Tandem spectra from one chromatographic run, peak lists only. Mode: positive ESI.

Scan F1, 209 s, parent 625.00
Major, >50%: m/z 312.196
Moderate, 10-50%: m/z 313.199, 394.231
Minor, <10%: m/z 107.060, 189.139, 395.234, 471.354, 479.284, 506.331

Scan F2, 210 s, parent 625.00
Major, >50%: m/z 312.196
Moderate, 10-50%: m/z 313.200, 394.231
Minor, <10%: m/z 107.059, 189.139, 395.235, 471.354, 479.284, 506.331

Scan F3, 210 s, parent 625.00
Major, >50%: m/z 312.196, 394.231
Moderate, 10-50%: m/z 313.200, 471.354
Minor, <10%: m/z 107.059, 114.092, 134.060, 189.138, 266.184, 267.113, 312.375, 326.175, 371.197, 395.234, 433.204, 479.284, 506.331, 539.268

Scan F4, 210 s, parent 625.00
Major, >50%: m/z 312.196, 394.231
Moderate, 10-50%: m/z 107.057, 114.092, 267.114, 313.199, 326.175, 395.234, 433.204, 471.354, 506.331
Minor, <10%: m/z 134.060, 146.060, 266.184, 371.197, 479.283, 503.166, 539.267

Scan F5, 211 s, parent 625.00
Major, >50%: m/z 326.175, 394.231
Moderate, 10-50%: m/z 114.092, 134.060, 146.060, 267.113, 312.196, 327.179, 371.197, 395.235, 433.204, 471.354, 503.166, 506.331, 539.267
Minor, <10%: m/z 107.052, 313.199, 479.284

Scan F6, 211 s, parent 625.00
Major, >50%: m/z 326.175, 394.231
Moderate, 10-50%: m/z 114.092, 134.060, 146.060, 267.113, 312.196, 327.179, 371.197, 395.234, 407.261, 433.203, 471.354, 503.167, 506.331, 539.267
Minor, <10%: m/z 107.050, 121.066

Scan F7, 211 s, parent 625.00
Major, >50%: m/z 326.175, 394.231
Moderate, 10-50%: m/z 114.092, 121.066, 134.060, 146.061, 267.113, 312.196, 327.179, 371.197, 395.234, 433.204, 471.354, 506.331, 539.266
Minor, <10%: m/z 107.050, 120.081, 319.172

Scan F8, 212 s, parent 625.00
Major, >50%: m/z 326.175, 394.231
Moderate, 10-50%: m/z 114.092, 134.060, 146.060, 312.196, 327.178, 371.197, 395.234, 433.205, 471.354, 506.331, 539.267
Minor, <10%: m/z 107.050, 112.112, 120.081, 121.065, 206.082

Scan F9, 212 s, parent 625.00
Major, >50%: m/z 326.175, 394.231
Moderate, 10-50%: m/z 312.196, 327.179, 371.197, 395.234, 433.204, 471.354, 506.331
Minor, <10%: m/z 107.050, 112.112, 114.092, 120.081, 121.065, 134.060, 146.060, 328.184, 539.267

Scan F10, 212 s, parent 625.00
Major, >50%: m/z 326.175, 394.231
Moderate, 10-50%: m/z 312.195, 327.179, 395.234, 433.204, 471.354, 506.331
Minor, <10%: m/z 112.112, 114.092, 120.081, 134.060, 146.060, 289.162, 328.184, 371.197, 393.206, 539.266

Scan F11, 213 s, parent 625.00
Major, >50%: m/z 326.175, 394.231
Moderate, 10-50%: m/z 114.092, 312.196, 327.178, 393.207, 395.234, 433.204, 471.354, 506.330
Minor, <10%: m/z 120.081, 134.060, 146.060, 289.162, 328.186, 371.197, 407.188, 539.268

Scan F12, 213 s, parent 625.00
Major, >50%: m/z 326.175, 394.231
Moderate, 10-50%: m/z 114.092, 146.061, 312.196, 327.179, 371.197, 393.208, 395.235, 471.354, 506.331
Minor, <10%: m/z 120.081, 121.065, 134.060, 313.199, 328.187, 407.189, 433.204

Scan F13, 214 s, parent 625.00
Major, >50%: m/z 312.196, 394.231
Moderate, 10-50%: m/z 114.092, 120.081, 121.066, 134.060, 146.060, 206.082, 313.199, 326.175, 371.197, 393.209, 395.234, 471.354, 506.332
Minor, <10%: m/z 107.050, 328.188, 407.188

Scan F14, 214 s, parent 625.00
Major, >50%: m/z 312.196, 393.209, 394.230
Moderate, 10-50%: m/z 107.050, 120.081, 121.066, 134.060, 146.060, 206.082, 310.180, 313.199, 326.175, 328.189, 371.197, 395.233, 407.189, 471.354, 506.331

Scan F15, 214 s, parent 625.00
Major, >50%: m/z 312.197, 393.210, 394.228
Moderate, 10-50%: m/z 120.081, 121.066, 134.061, 146.060, 206.082, 310.180, 313.200, 371.198, 395.232, 407.189, 471.355, 506.332
Minor, <10%: m/z 107.050, 195.093, 328.189

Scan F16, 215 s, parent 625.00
Major, >50%: m/z 312.196, 393.210
Moderate, 10-50%: m/z 310.180, 313.199, 394.225, 506.331
Minor, <10%: m/z 120.081, 121.066, 146.060, 195.093, 206.082, 328.186, 371.198, 395.229, 407.189, 471.354, 507.334, 583.455

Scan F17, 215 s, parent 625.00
Major, >50%: m/z 312.196, 393.210
Moderate, 10-50%: m/z 313.200, 394.225, 506.331
Minor, <10%: m/z 120.081, 133.086, 195.094, 196.111, 310.180, 312.375, 371.202, 395.228, 407.189, 409.184, 471.354, 507.334, 583.455

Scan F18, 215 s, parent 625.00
Major, >50%: m/z 312.196, 393.210
Moderate, 10-50%: m/z 310.181, 313.200, 394.225, 506.331
Minor, <10%: m/z 114.093, 120.081, 133.086, 195.094, 196.112, 393.410, 395.228, 407.189, 409.183, 471.354, 507.335, 583.454

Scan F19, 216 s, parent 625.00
Major, >50%: m/z 312.196, 393.210
Moderate, 10-50%: m/z 313.197, 394.226, 506.332
Minor, <10%: m/z 114.092, 133.086, 194.096, 195.094, 196.112, 310.181, 313.216, 393.411, 395.228, 407.189, 409.184, 471.354, 507.334

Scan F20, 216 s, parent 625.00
Major, >50%: m/z 312.196, 393.210
Moderate, 10-50%: m/z 313.199, 394.224, 506.331
Minor, <10%: m/z 114.092, 133.086, 195.094, 196.112, 310.181, 314.200, 393.410, 395.228, 407.189, 409.183, 471.354, 507.334

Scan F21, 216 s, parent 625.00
Major, >50%: m/z 312.196, 393.210
Moderate, 10-50%: m/z 313.200, 394.222, 506.331
Minor, <10%: m/z 133.087, 195.095, 196.111, 310.181, 314.204, 393.410, 395.225, 407.189, 409.183, 471.354, 507.335

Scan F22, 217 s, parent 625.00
Major, >50%: m/z 312.196, 393.209
Moderate, 10-50%: m/z 313.200, 394.216, 506.332
Minor, <10%: m/z 133.087, 194.096, 195.094, 196.112, 310.181, 314.204, 394.236, 395.222, 407.190, 409.183, 471.355, 507.334

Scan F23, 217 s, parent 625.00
Major, >50%: m/z 312.197, 393.210
Moderate, 10-50%: m/z 313.200, 394.221
Minor, <10%: m/z 195.094, 196.111, 409.183, 471.355, 506.332, 507.335

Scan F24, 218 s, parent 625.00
Major, >50%: m/z 312.196
Moderate, 10-50%: m/z 313.199, 393.210
Minor, <10%: m/z 194.097, 195.095, 196.112, 394.217, 395.220, 471.354, 506.331

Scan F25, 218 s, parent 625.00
Major, >50%: m/z 312.197
Moderate, 10-50%: m/z 313.200, 393.210
Minor, <10%: m/z 195.095, 196.112, 314.204, 394.219, 506.332

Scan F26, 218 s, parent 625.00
Major, >50%: m/z 312.196, 393.210
Moderate, 10-50%: m/z 313.200, 394.223
Minor, <10%: m/z 133.086, 196.112, 395.222, 407.189, 409.183, 421.169, 506.331

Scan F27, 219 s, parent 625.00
Major, >50%: m/z 393.209
Moderate, 10-50%: m/z 312.196, 394.219
Minor, <10%: m/z 89.060, 133.087, 313.200, 395.221, 407.189, 409.183, 421.168, 506.331

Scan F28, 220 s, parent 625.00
Major, >50%: m/z 393.210
Moderate, 10-50%: m/z 394.215, 506.331
Minor, <10%: m/z 114.093, 133.087, 271.108, 310.181, 312.197, 362.242, 393.411, 395.217, 407.190, 409.184, 471.354, 493.302, 507.335, 583.454, 609.238

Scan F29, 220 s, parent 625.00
Major, >50%: m/z 393.209
Moderate, 10-50%: m/z 310.180, 312.196, 362.241, 394.215, 471.354, 493.300, 506.331, 507.333, 583.453
Minor, <10%: m/z 91.055, 114.092, 201.047, 221.082, 258.185, 271.108, 289.163, 583.293

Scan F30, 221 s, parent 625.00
Major, >50%: m/z 506.332
Moderate, 10-50%: m/z 84.960, 91.054, 112.112, 201.047, 221.082, 258.186, 279.094, 289.163, 303.142, 310.181, 312.197, 393.207, 477.230, 493.301, 507.334, 583.294, 583.454

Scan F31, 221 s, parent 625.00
Major, >50%: m/z 506.331
Moderate, 10-50%: m/z 84.960, 91.055, 112.112, 114.092, 221.081, 258.186, 279.093, 289.162, 303.142, 310.180, 312.196, 393.204, 477.231, 493.300, 507.334, 583.294, 583.453

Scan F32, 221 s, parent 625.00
Major, >50%: m/z 506.331
Moderate, 10-50%: m/z 221.082, 258.185, 289.162, 310.181, 312.196, 393.201, 477.231, 493.300, 507.334, 583.454
Minor, <10%: m/z 112.113, 114.092, 149.024, 201.049, 505.300, 523.310, 583.294

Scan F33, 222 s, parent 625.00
Major, >50%: m/z 506.331
Moderate, 10-50%: m/z 221.081, 289.162, 310.181, 493.300, 507.334
Minor, <10%: m/z 112.112, 114.093, 149.024, 194.083, 258.185, 312.194, 351.202, 393.203, 477.231, 505.300, 583.293, 583.454

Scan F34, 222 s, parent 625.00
Major, >50%: m/z 506.331
Moderate, 10-50%: m/z 221.081, 258.186, 289.162, 310.181, 477.231, 493.299, 507.334
Minor, <10%: m/z 112.112, 149.024, 194.083, 246.149, 311.184, 351.201, 393.203, 505.300, 583.293, 583.454

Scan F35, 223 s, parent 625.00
Major, >50%: m/z 310.181, 506.331
Moderate, 10-50%: m/z 221.082, 258.186, 289.162, 311.184, 477.231, 493.300, 505.300, 507.334
Minor, <10%: m/z 112.112, 194.082, 279.095, 303.142, 312.193, 340.230, 583.293, 583.455

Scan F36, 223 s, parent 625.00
Major, >50%: m/z 310.181
Moderate, 10-50%: m/z 258.185, 311.183, 477.231, 493.300, 505.300, 506.330, 507.333
Minor, <10%: m/z 112.112, 194.083, 210.092, 221.082, 289.164, 303.142, 312.194, 340.228, 409.111, 583.293

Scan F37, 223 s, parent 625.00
Major, >50%: m/z 310.181
Moderate, 10-50%: m/z 311.184, 477.231, 493.300, 505.300, 506.330
Minor, <10%: m/z 112.112, 136.040, 194.082, 199.032, 210.092, 258.186, 289.162, 312.192, 340.228, 409.111, 507.333, 583.293

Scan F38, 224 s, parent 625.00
Major, >50%: m/z 310.181
Moderate, 10-50%: m/z 136.040, 311.184, 477.231, 493.300, 506.330
Minor, <10%: m/z 112.113, 194.083, 199.031, 210.092, 246.150, 289.164, 312.192, 340.228, 491.223, 505.300, 507.333, 583.293

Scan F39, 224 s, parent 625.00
Major, >50%: m/z 310.180
Moderate, 10-50%: m/z 136.040, 311.184, 506.331
Minor, <10%: m/z 80.050, 112.113, 194.082, 210.092, 246.150, 312.191, 340.228, 347.169, 477.231, 491.222, 493.300, 502.281, 505.299, 507.334

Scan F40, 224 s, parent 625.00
Major, >50%: m/z 310.181
Moderate, 10-50%: m/z 311.184, 506.331
Minor, <10%: m/z 80.050, 136.040, 194.083, 210.092, 246.149, 310.359, 312.190, 340.228, 347.169, 477.231, 491.222, 493.299, 502.280, 505.299, 507.333

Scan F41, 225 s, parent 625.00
Major, >50%: m/z 310.181
Moderate, 10-50%: m/z 136.040, 311.184, 340.228, 477.231, 506.331
Minor, <10%: m/z 80.050, 112.112, 194.083, 210.092, 246.149, 310.359, 312.190, 347.169, 491.223, 493.299, 505.300, 507.333

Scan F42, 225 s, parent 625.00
Major, >50%: m/z 310.181
Moderate, 10-50%: m/z 136.040, 311.184, 340.228, 477.231, 506.330
Minor, <10%: m/z 80.050, 108.045, 112.112, 132.045, 194.082, 210.091, 347.168, 421.279, 491.223, 493.299, 505.300, 507.330

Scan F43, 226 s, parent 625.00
Major, >50%: m/z 136.040, 310.181, 340.228, 477.231
Moderate, 10-50%: m/z 80.050, 108.045, 112.112, 149.024, 194.082, 201.048, 215.027, 279.094, 311.184, 341.231, 347.169, 478.236, 493.301, 506.329

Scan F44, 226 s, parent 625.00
Major, >50%: m/z 136.040, 340.228, 477.231
Moderate, 10-50%: m/z 80.050, 108.045, 112.113, 149.024, 194.082, 201.048, 215.026, 279.093, 310.181, 319.173, 347.169, 363.198, 437.235, 440.204, 493.299

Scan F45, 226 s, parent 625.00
Major, >50%: m/z 136.040, 340.227
Moderate, 10-50%: m/z 80.050, 108.045, 112.112, 194.082, 201.048, 215.026, 279.094, 328.191, 333.188, 347.168, 363.198, 437.235, 440.202, 451.215, 477.231, 493.299

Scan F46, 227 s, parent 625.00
Major, >50%: m/z 136.040, 194.082, 328.191, 340.228, 437.236
Moderate, 10-50%: m/z 80.050, 108.045, 215.027, 276.160, 285.173, 333.188, 341.231, 347.168, 363.199, 438.240, 451.215, 477.231, 493.300

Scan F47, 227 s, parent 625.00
Major, >50%: m/z 437.236
Moderate, 10-50%: m/z 80.050, 136.039, 194.082, 276.161, 285.173, 328.191, 340.228, 347.168, 438.239, 451.214, 493.299
Minor, <10%: m/z 108.045, 279.094, 313.169, 329.194, 341.231, 584.439

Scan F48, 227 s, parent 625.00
Major, >50%: m/z 437.236
Moderate, 10-50%: m/z 194.082, 328.191, 340.228, 438.239, 493.300
Minor, <10%: m/z 133.087, 136.040, 270.150, 276.161, 285.172, 313.167, 329.194, 341.231, 347.169, 451.215, 453.211, 584.439

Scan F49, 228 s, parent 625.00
Major, >50%: m/z 437.236
Moderate, 10-50%: m/z 328.191, 340.228, 438.240
Minor, <10%: m/z 133.086, 194.082, 270.150, 285.172, 313.168, 329.193, 341.231, 347.169, 437.448, 439.242, 451.216, 453.210, 493.300, 584.438

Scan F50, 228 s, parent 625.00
Major, >50%: m/z 437.236
Moderate, 10-50%: m/z 340.228, 438.240
Minor, <10%: m/z 89.060, 133.086, 285.172, 328.192, 333.188, 341.232, 347.169, 362.242, 437.448, 439.242, 451.215, 453.210, 493.299, 505.299, 584.439

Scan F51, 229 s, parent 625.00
Major, >50%: m/z 437.236
Moderate, 10-50%: m/z 340.228, 438.240
Minor, <10%: m/z 89.060, 133.086, 328.191, 341.231, 415.254, 439.242, 451.215, 453.210, 493.299, 505.300, 584.438

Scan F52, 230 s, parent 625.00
Major, >50%: m/z 437.236
Moderate, 10-50%: m/z 340.227, 438.239
Minor, <10%: m/z 89.060, 133.086, 341.231, 415.254, 439.243, 451.215, 453.209, 505.298, 584.438

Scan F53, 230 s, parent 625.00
Major, >50%: m/z 437.236
Moderate, 10-50%: m/z 340.228, 438.240
Minor, <10%: m/z 89.060, 133.086, 341.231, 439.244, 451.215, 453.210, 505.300, 507.316, 584.438

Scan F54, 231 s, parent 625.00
Major, >50%: m/z 437.236
Moderate, 10-50%: m/z 340.228, 438.241
Minor, <10%: m/z 89.060, 133.087, 341.231, 415.254, 439.244, 451.215, 453.209, 507.315, 584.438

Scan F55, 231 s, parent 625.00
Major, >50%: m/z 437.236
Moderate, 10-50%: m/z 340.227, 438.240
Minor, <10%: m/z 89.060, 133.086, 341.231, 415.254, 439.245, 451.216, 453.209, 507.316, 584.439

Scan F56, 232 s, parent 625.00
Major, >50%: m/z 437.236
Moderate, 10-50%: m/z 310.181, 438.239, 507.316, 584.438
Minor, <10%: m/z 91.055, 112.113, 114.092, 133.086, 192.102, 312.194, 395.215, 437.448, 439.242, 451.215, 453.210, 585.442, 619.415

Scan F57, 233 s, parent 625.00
Major, >50%: m/z 310.181, 437.236
Moderate, 10-50%: m/z 91.055, 114.092, 150.091, 192.102, 311.184, 312.195, 347.169, 395.216, 438.239, 507.315, 508.318, 584.438, 585.443, 619.415
Minor, <10%: m/z 112.112, 521.256

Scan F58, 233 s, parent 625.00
Major, >50%: m/z 91.055, 192.102, 310.181, 507.315, 584.438
Moderate, 10-50%: m/z 114.092, 134.060, 149.084, 150.092, 311.184, 312.195, 395.215, 437.236, 505.299, 508.317, 521.257, 585.442, 619.416

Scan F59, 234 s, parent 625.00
Major, >50%: m/z 192.102, 310.181, 507.315
Moderate, 10-50%: m/z 91.055, 108.081, 114.092, 134.060, 149.084, 150.092, 311.184, 312.196, 395.216, 505.300, 508.319, 521.258, 584.439, 585.442, 619.416

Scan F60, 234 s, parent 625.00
Major, >50%: m/z 192.102, 310.180, 507.315
Moderate, 10-50%: m/z 91.055, 108.081, 134.060, 149.084, 150.092, 311.183, 312.195, 395.215, 458.254, 505.299, 508.318, 521.258, 584.439, 585.441, 619.415

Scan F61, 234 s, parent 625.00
Major, >50%: m/z 192.102, 310.181, 507.315
Moderate, 10-50%: m/z 91.055, 108.080, 134.060, 149.084, 150.092, 193.104, 311.183, 312.195, 395.215, 458.254, 508.318, 521.257, 584.438, 585.442, 619.415

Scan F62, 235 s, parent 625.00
Major, >50%: m/z 192.102, 507.316
Moderate, 10-50%: m/z 91.055, 108.081, 114.092, 134.061, 149.084, 150.092, 193.105, 310.181, 312.196, 395.216, 508.319, 521.257, 584.438, 585.442, 619.416
Minor, <10%: m/z 107.074

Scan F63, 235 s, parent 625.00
Major, >50%: m/z 192.102, 507.316
Moderate, 10-50%: m/z 91.054, 108.081, 134.060, 149.084, 150.091, 193.105, 310.180, 395.215, 508.318, 521.257, 584.439, 619.416
Minor, <10%: m/z 107.074, 114.092, 585.441, 620.417

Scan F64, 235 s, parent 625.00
Major, >50%: m/z 91.055, 192.103, 507.316
Moderate, 10-50%: m/z 108.081, 114.092, 134.061, 149.084, 150.092, 165.070, 193.105, 395.216, 508.319, 521.258, 584.438, 585.443, 619.416, 620.419
Minor, <10%: m/z 107.073

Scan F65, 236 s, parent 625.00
Major, >50%: m/z 91.055, 192.103, 395.216, 507.315
Moderate, 10-50%: m/z 108.081, 114.092, 134.061, 149.084, 150.092, 165.070, 396.219, 505.300, 508.318, 521.258, 584.438, 585.442, 619.416, 620.419

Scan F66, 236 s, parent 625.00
Major, >50%: m/z 91.055, 395.215, 507.316, 619.416
Moderate, 10-50%: m/z 114.092, 150.091, 165.070, 192.102, 228.160, 396.219, 440.255, 505.300, 508.318, 521.258, 554.222, 584.439, 585.442, 620.419

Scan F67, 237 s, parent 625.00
Major, >50%: m/z 395.216, 507.315, 619.415
Moderate, 10-50%: m/z 91.055, 114.092, 165.070, 170.118, 192.102, 312.196, 396.219, 440.255, 458.254, 508.318, 521.257, 554.221, 584.438, 585.442, 620.419

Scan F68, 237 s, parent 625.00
Major, >50%: m/z 507.315
Moderate, 10-50%: m/z 91.055, 109.101, 114.092, 170.118, 270.207, 312.196, 333.189, 395.215, 458.254, 508.318, 521.257, 522.262, 554.221, 584.438, 619.415, 620.419
Minor, <10%: m/z 112.112

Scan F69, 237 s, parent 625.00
Major, >50%: m/z 458.254, 507.315
Moderate, 10-50%: m/z 114.092, 170.118, 312.196, 333.189, 395.215, 459.258, 508.318, 521.257, 584.439, 619.415, 620.419
Minor, <10%: m/z 91.055, 109.102, 184.134, 270.207, 522.262

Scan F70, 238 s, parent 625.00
Major, >50%: m/z 458.254, 507.315
Moderate, 10-50%: m/z 312.196, 333.189, 395.216, 459.258, 508.318, 521.257, 584.439, 619.416, 620.419
Minor, <10%: m/z 100.112, 114.092, 148.112, 170.118, 184.134, 226.124, 328.191

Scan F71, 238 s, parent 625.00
Major, >50%: m/z 458.254, 507.315
Moderate, 10-50%: m/z 312.196, 333.188, 395.215, 459.257, 508.318, 521.257, 584.438, 619.415
Minor, <10%: m/z 114.092, 148.112, 226.123, 313.199, 330.206, 347.168, 585.441, 620.417

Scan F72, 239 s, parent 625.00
Major, >50%: m/z 458.254, 507.315
Moderate, 10-50%: m/z 312.196, 395.216, 459.258, 481.262, 508.319, 584.438, 619.416
Minor, <10%: m/z 114.092, 148.113, 226.124, 313.199, 328.191, 330.206, 333.188, 347.168, 620.419

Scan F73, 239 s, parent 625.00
Major, >50%: m/z 458.254, 507.315
Moderate, 10-50%: m/z 312.196, 395.216, 459.258, 481.262, 508.318, 619.415
Minor, <10%: m/z 114.092, 226.124, 313.199, 321.096, 328.191, 330.207, 333.189, 347.168, 482.267, 584.439

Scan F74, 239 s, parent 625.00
Major, >50%: m/z 458.255
Moderate, 10-50%: m/z 312.196, 395.215, 459.258, 481.262, 482.266, 507.315, 508.318, 619.416
Minor, <10%: m/z 226.124, 321.095, 328.191, 330.206, 333.189, 347.168, 391.194, 495.242, 584.438

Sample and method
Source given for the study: cover crops
Preparation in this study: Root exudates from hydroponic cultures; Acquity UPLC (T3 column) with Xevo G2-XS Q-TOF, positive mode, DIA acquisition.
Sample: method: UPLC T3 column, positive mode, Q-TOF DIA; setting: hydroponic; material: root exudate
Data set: CoverCrop RootExudates LCMS/MS DIA
Repository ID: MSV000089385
